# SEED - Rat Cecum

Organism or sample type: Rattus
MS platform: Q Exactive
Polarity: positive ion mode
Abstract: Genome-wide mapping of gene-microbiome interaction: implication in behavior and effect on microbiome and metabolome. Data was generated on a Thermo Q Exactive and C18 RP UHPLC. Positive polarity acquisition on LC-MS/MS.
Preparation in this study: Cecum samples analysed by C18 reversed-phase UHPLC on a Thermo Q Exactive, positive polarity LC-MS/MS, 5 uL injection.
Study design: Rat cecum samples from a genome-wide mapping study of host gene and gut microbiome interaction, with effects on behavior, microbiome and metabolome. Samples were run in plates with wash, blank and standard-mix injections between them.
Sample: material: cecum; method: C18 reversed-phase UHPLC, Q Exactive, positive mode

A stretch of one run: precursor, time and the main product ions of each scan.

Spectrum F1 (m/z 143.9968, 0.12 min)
+++, over 50% at m/z 84.9598.
++, 15 to 50% at m/z 120.0236 122.0192.
+, up to 15% at m/z 97.0075 102.9482 102.9703 120.9807 121.9658.

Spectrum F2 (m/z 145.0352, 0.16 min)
+++, over 50% at m/z 122.0192.
++, 15 to 50% at m/z 84.9597.
+, up to 15% at m/z 78.9973 97.0075 102.9703 121.9659.

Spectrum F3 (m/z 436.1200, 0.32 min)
+++, over 50% at m/z 436.1225.
+, up to 15% at m/z 70.0655 84.0808 114.0666 130.0858 183.7998 200.2262 284.0940.

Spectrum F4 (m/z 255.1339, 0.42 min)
+++, over 50% at m/z 255.1321.
++, 15 to 50% at m/z 84.0809 101.0598 126.0546 138.0548 238.1074.
+, up to 15% at m/z 87.0442 100.0754 110.0716 130.0861 151.0631 155.0816 195.1124 238.0713.

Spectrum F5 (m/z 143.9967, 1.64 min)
+++, over 50% at m/z 84.9597.
++, 15 to 50% at m/z 102.9700 120.0235 122.0191.
+, up to 15% at m/z 97.0076 102.0130 121.9661.

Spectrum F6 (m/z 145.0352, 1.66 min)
+++, over 50% at m/z 122.0191.
++, 15 to 50% at m/z 84.9596.
+, up to 15% at m/z 97.0077 121.9661.

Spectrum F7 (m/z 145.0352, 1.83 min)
+++, over 50% at m/z 122.0191.
++, 15 to 50% at m/z 84.9597.
+, up to 15% at m/z 97.0081 121.9663.

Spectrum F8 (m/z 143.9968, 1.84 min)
+++, over 50% at m/z 84.9597 122.0192.
++, 15 to 50% at m/z 97.0076 120.0235.
+, up to 15% at m/z 78.9972 102.0129 102.9702 120.9803 121.9662.

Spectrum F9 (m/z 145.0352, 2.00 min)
+++, over 50% at m/z 122.0191.
++, 15 to 50% at m/z 84.9597 121.9659.
+, up to 15% at m/z 97.0076.

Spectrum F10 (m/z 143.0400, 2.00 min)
+++, over 50% at m/z 84.9597 120.0235.
++, 15 to 50% at m/z 97.0076.
+, up to 15% at m/z 83.9299 102.0130 102.9700.

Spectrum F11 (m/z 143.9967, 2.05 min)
+++, over 50% at m/z 84.9597 120.0235 122.0191.
++, 15 to 50% at m/z 97.0076.
+, up to 15% at m/z 78.9972 102.0127 102.9703 121.9658.

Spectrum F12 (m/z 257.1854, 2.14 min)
+++, over 50% at m/z 257.1853.
++, 15 to 50% at m/z 140.0682.
+, up to 15% at m/z 195.8742.

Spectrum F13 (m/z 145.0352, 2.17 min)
+++, over 50% at m/z 122.0191.
+, up to 15% at m/z 84.9597 97.0077 121.9663.

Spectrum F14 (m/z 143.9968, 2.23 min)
+++, over 50% at m/z 84.9597 120.0234 122.0192.
++, 15 to 50% at m/z 97.0077.
+, up to 15% at m/z 78.9971 102.0130 102.9705 120.9805 121.9662.

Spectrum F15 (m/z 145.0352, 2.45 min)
+++, over 50% at m/z 122.0191.
++, 15 to 50% at m/z 121.9661.
+, up to 15% at m/z 84.9598 97.0079.

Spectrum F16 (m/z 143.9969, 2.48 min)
+++, over 50% at m/z 84.9597 120.0234 122.0191.
++, 15 to 50% at m/z 97.0075 102.9703 121.9659.
+, up to 15% at m/z 78.9972 102.0132 120.9807.

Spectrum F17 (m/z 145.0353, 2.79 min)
+++, over 50% at m/z 122.0191.
++, 15 to 50% at m/z 121.9661.
+, up to 15% at m/z 62.9293 84.9597 97.0076 117.0699.

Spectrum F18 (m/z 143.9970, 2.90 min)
+++, over 50% at m/z 84.9598 120.0236 122.0192.
++, 15 to 50% at m/z 97.0077 121.9662.
+, up to 15% at m/z 78.9972 102.0131 102.9701 120.9805.

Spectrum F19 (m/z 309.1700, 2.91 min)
+++, over 50% at m/z 309.1686.
+, up to 15% at m/z 148.1644 160.9457.

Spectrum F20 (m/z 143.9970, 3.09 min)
+++, over 50% at m/z 84.9598 120.0235 122.0192.
++, 15 to 50% at m/z 97.0075 121.9660.
+, up to 15% at m/z 62.9295 78.9971 79.0182 102.0130 102.9706 103.9556.

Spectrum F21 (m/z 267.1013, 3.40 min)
+++, over 50% at m/z 267.0995.
++, 15 to 50% at m/z 107.0491 221.0962 225.0907 249.0908.
+, up to 15% at m/z 68.9049 84.0810 202.8347 207.0807 249.1467.

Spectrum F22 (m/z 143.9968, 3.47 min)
+++, over 50% at m/z 84.9597 120.0235 122.0191.
++, 15 to 50% at m/z 97.0074 121.9660.
+, up to 15% at m/z 62.9294 78.9973 79.0179 102.0130 102.9704 103.9557.

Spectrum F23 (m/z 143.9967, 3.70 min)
+++, over 50% at m/z 84.9597 120.0235 122.0191.
++, 15 to 50% at m/z 97.0075 121.9662.
+, up to 15% at m/z 62.9294 78.9973 79.0180 102.0130 102.9703 103.0543 103.9554 120.9807 128.0620.

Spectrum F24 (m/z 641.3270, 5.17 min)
+++, over 50% at m/z 224.0656 337.1495.
++, 15 to 50% at m/z 212.0657 315.1667.
+, up to 15% at m/z 224.0878 225.0688 338.1503 349.1491.

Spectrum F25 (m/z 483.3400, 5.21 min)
+++, over 50% at m/z 483.3453.
++, 15 to 50% at m/z 413.3046.
+, up to 15% at m/z 65.9292 66.0385 184.9801.

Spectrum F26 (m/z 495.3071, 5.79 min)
+++, over 50% at m/z 495.3071.
++, 15 to 50% at m/z 104.1071 184.0728.
+, up to 15% at m/z 54.0151 105.1101 195.8804 336.7796 437.2615.

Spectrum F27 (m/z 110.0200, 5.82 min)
+++, over 50% at m/z 87.0040.
+, up to 15% at m/z 67.0545 72.9372 77.9989 81.0701 90.9475 96.0093.

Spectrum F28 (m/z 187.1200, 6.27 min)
+++, over 50% at m/z 187.1228.
+, up to 15% at m/z 60.9659 88.0215 114.0626 145.1014.

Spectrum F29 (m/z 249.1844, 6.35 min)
+++, over 50% at m/z 249.1832.
++, 15 to 50% at m/z 189.1640 193.1221.
+, up to 15% at m/z 57.0702 57.9181 63.9920 81.0700 95.0854 105.9377 133.1008 147.1163 179.2331 213.1639 231.1757.

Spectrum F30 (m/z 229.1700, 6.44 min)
+++, over 50% at m/z 229.1703.
+, up to 15% at m/z 52.9387 53.0248 59.0890 87.8720 101.8534 145.1836 159.1154.

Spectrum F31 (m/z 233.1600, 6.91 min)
+++, over 50% at m/z 148.1119.
++, 15 to 50% at m/z 77.9553 174.1282 184.9132.

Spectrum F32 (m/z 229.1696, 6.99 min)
+++, over 50% at m/z 229.1697.
+, up to 15% at m/z 73.0694.

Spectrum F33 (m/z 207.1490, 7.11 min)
+++, over 50% at m/z 84.9598 115.9640 207.1488.
++, 15 to 50% at m/z 133.9746 143.9967 148.1121.
+, up to 15% at m/z 57.0099 63.9836 95.9290 102.9704 122.0958 125.9862 149.0595 165.1147.

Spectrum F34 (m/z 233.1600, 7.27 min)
+++, over 50% at m/z 53.9782 148.1121 162.1274 174.1280.
++, 15 to 50% at m/z 58.9469.

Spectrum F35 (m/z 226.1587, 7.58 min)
+++, over 50% at m/z 226.1588.
++, 15 to 50% at m/z 90.9765.
+, up to 15% at m/z 63.9974 107.8452 109.1017 201.2433 213.9247.

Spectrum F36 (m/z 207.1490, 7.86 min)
+++, over 50% at m/z 115.9640 207.1491.
++, 15 to 50% at m/z 84.9597 133.9747 148.1122.
+, up to 15% at m/z 106.0647 108.0808 108.8795 125.9862 143.9965 148.0861 149.0598 165.9902 184.0016.

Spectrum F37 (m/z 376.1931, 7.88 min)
+++, over 50% at m/z 335.1660.
++, 15 to 50% at m/z 333.1500 336.1685.
+, up to 15% at m/z 331.1344.

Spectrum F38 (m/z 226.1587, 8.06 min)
+++, over 50% at m/z 226.1590.
++, 15 to 50% at m/z 90.9767.
+, up to 15% at m/z 55.0546 79.8995 151.0182.

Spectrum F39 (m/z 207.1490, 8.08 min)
+++, over 50% at m/z 115.9640 207.1491.
++, 15 to 50% at m/z 133.9742 148.1113.
+, up to 15% at m/z 84.9598 122.0964 149.0597 156.9907 162.1275 165.9910 184.0018.

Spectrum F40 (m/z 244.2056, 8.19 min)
+++, over 50% at m/z 244.2079.
+, up to 15% at m/z 61.9021 81.0813 133.0922 200.2272.

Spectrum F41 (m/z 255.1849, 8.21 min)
+++, over 50% at m/z 255.1856.
+, up to 15% at m/z 76.0732 240.9033.

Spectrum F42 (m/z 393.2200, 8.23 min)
+++, over 50% at m/z 329.1772.
++, 15 to 50% at m/z 309.1516 311.1645 347.1883.
+, up to 15% at m/z 50.9797 61.0588 310.1534 327.1627 370.0265 377.2704.

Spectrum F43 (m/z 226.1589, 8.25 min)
+++, over 50% at m/z 226.1591.
++, 15 to 50% at m/z 90.9766.
+, up to 15% at m/z 83.0857 107.0850.

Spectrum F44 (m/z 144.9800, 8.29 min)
+++, over 50% at m/z 121.9661.
++, 15 to 50% at m/z 62.9294.
+, up to 15% at m/z 103.9555 144.9821.

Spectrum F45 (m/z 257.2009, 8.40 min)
+++, over 50% at m/z 257.2010.
+, up to 15% at m/z 87.9771 173.9892.

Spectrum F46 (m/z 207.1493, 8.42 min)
+++, over 50% at m/z 115.9640 207.1489.
++, 15 to 50% at m/z 133.9747 148.1123.
+, up to 15% at m/z 84.9598 162.1276 184.0012.

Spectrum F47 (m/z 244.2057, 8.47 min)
+++, over 50% at m/z 244.2073.
+, up to 15% at m/z 132.8257 161.1067 202.1592.

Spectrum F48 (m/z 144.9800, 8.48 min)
+++, over 50% at m/z 121.9661.
++, 15 to 50% at m/z 62.9294.
+, up to 15% at m/z 103.9556 144.9825.

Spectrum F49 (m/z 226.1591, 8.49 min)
+++, over 50% at m/z 226.1592.
++, 15 to 50% at m/z 90.9766.
+, up to 15% at m/z 103.0737 136.0937 184.8881.

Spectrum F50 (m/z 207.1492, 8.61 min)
+++, over 50% at m/z 115.9641 207.1491.
++, 15 to 50% at m/z 133.9746 148.1117.
+, up to 15% at m/z 106.0651 162.1274 165.9909 184.0014.

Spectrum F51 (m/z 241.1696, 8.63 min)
+++, over 50% at m/z 241.1696.
+, up to 15% at m/z 222.9820.

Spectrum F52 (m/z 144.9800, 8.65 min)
+++, over 50% at m/z 121.9661.
++, 15 to 50% at m/z 62.9294.
+, up to 15% at m/z 103.9555 144.9821.

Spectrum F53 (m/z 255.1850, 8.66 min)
+++, over 50% at m/z 255.1857.
+, up to 15% at m/z 53.9370 55.0569 75.9796 98.0031.

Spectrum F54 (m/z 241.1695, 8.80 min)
+++, over 50% at m/z 241.1697.
+, up to 15% at m/z 57.9091.

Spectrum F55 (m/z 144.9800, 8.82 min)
+++, over 50% at m/z 121.9660.
++, 15 to 50% at m/z 62.9294.
+, up to 15% at m/z 103.9555 144.9819.

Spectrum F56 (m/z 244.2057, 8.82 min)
+++, over 50% at m/z 244.2076.
+, up to 15% at m/z 59.9843 157.8181.

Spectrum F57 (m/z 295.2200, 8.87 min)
+++, over 50% at m/z 295.2166.
++, 15 to 50% at m/z 87.9770 231.8999.
+, up to 15% at m/z 213.7612 213.8904 241.1240.

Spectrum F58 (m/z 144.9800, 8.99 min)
+++, over 50% at m/z 121.9660.
++, 15 to 50% at m/z 62.9294.
+, up to 15% at m/z 103.9555 120.9649 144.9819.

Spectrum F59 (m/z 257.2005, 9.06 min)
+++, over 50% at m/z 257.2010.
+, up to 15% at m/z 72.9314 87.9773 126.8732 198.1272.

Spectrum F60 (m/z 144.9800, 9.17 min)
+++, over 50% at m/z 121.9660.
++, 15 to 50% at m/z 62.9294.
+, up to 15% at m/z 103.9554 120.9646 144.9818.

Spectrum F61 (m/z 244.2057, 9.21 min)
+++, over 50% at m/z 244.2080.
+, up to 15% at m/z 85.1933 91.4977 160.2880.

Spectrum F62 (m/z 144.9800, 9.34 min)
+++, over 50% at m/z 121.9661.
++, 15 to 50% at m/z 62.9294.
+, up to 15% at m/z 103.9554 120.9648 144.9822.

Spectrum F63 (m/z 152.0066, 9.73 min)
+++, over 50% at m/z 88.0042 97.0097.
++, 15 to 50% at m/z 89.0021 100.0138 115.9643.
+, up to 15% at m/z 70.9582.

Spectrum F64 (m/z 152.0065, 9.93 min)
+++, over 50% at m/z 88.0044 97.0096.
+, up to 15% at m/z 55.9003 114.0430.

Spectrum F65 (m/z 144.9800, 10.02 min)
+++, over 50% at m/z 121.9660.
++, 15 to 50% at m/z 62.9294.
+, up to 15% at m/z 103.9554 144.9824.

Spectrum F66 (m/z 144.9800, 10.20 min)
+++, over 50% at m/z 121.9661.
++, 15 to 50% at m/z 62.9294.
+, up to 15% at m/z 103.9553 144.9824.

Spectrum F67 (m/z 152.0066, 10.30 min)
+++, over 50% at m/z 88.0042.
++, 15 to 50% at m/z 97.0096 115.9639.
+, up to 15% at m/z 64.0562 77.0833 135.8386.

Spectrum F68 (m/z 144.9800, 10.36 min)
+++, over 50% at m/z 121.9660.
++, 15 to 50% at m/z 62.9294.
+, up to 15% at m/z 103.9555.

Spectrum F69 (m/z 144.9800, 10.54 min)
+++, over 50% at m/z 121.9660.
++, 15 to 50% at m/z 62.9294.
+, up to 15% at m/z 103.9554.

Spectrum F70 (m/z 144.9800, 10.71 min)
+++, over 50% at m/z 121.9662.
++, 15 to 50% at m/z 62.9294.
+, up to 15% at m/z 103.9553.

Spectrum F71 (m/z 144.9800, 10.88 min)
+++, over 50% at m/z 121.9661.
++, 15 to 50% at m/z 62.9294.
+, up to 15% at m/z 103.9556.

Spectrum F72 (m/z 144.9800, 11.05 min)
+++, over 50% at m/z 121.9661.
++, 15 to 50% at m/z 62.9294.
+, up to 15% at m/z 103.9557.

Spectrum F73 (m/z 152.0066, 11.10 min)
+++, over 50% at m/z 88.0042.
++, 15 to 50% at m/z 97.0098.
+, up to 15% at m/z 115.9637.

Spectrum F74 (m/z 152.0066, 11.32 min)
+++, over 50% at m/z 88.0044.
++, 15 to 50% at m/z 97.0097.
+, up to 15% at m/z 51.0244 103.9373 111.0207 115.9643.

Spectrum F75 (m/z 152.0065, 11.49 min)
+++, over 50% at m/z 88.0043.
++, 15 to 50% at m/z 97.0094 115.9643.
+, up to 15% at m/z 57.0719 89.0021 92.9718 111.0196.

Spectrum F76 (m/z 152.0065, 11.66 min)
+++, over 50% at m/z 88.0043.
++, 15 to 50% at m/z 97.0095.
+, up to 15% at m/z 51.9016 62.9282 68.0565 89.0018 91.0679 110.0708 138.9809.

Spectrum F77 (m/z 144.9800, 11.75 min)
+++, over 50% at m/z 121.9661.
++, 15 to 50% at m/z 62.9294.
+, up to 15% at m/z 103.9555 144.9821.

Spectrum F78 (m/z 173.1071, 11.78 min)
+++, over 50% at m/z 173.1068.
+, up to 15% at m/z 132.0808.

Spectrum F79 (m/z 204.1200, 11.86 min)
+++, over 50% at m/z 113.9636.
++, 15 to 50% at m/z 131.9741.
+, up to 15% at m/z 72.9373 112.9666 154.9900.
